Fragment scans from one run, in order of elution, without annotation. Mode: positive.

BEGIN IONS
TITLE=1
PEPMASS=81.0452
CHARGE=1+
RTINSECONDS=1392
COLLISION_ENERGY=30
53.9982 2
54.0346 100
81.0453 35
END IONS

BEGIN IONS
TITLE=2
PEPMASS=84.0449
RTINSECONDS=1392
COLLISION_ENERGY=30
53.0029 1
56.0502 30
84.0449 100
END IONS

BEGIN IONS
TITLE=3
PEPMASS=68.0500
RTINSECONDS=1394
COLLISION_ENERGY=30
67.0297 1
68.0268 7
68.0331 33
68.0501 100
END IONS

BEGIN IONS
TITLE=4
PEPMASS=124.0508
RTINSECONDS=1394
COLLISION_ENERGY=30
82.1114 11
83.0609 100
108.0540 13
121.1153 11
END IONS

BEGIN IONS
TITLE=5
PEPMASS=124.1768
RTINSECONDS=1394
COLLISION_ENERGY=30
83.0609 100
98.9617 13
100.0289 13
END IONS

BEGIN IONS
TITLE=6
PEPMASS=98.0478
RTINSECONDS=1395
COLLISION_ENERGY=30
54.0345 40
56.0376 4
57.0454 30
71.0610 4
81.0453 100
98.0479 3
END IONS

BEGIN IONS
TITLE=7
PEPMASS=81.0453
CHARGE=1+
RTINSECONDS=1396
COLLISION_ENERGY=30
54.0345 100
81.0452 32
END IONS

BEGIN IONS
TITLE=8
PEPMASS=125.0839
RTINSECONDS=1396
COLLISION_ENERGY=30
83.0608 21
84.0560 14
84.0640 19
125.0832 100
END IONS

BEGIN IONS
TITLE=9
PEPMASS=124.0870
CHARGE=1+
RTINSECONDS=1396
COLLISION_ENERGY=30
66.7580 1
69.0558 1
83.0608 7
101.2163 1
103.5724 1
112.2597 1
124.0870 100
END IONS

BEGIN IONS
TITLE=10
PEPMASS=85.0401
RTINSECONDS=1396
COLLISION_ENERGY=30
57.0341 1
57.0534 1
67.0547 1
68.0249 1
85.0402 100
END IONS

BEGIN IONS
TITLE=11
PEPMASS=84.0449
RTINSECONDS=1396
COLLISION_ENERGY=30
53.0029 1
56.0502 33
84.0450 100
END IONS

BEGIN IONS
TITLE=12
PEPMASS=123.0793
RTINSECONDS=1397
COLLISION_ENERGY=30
57.5235 2
62.8420 3
67.7819 3
76.6860 2
82.0531 100
84.1679 3
123.0791 6
END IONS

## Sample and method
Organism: Mus musculus
Mass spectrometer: Thermo Q Exactive HF-X Orbitrap
Extract: acetonitrile/methanol/water 4/4/2
Material: Liver
Method: HILIC positive mode
Genotype: wild type
Treatment: fed (control)
Project: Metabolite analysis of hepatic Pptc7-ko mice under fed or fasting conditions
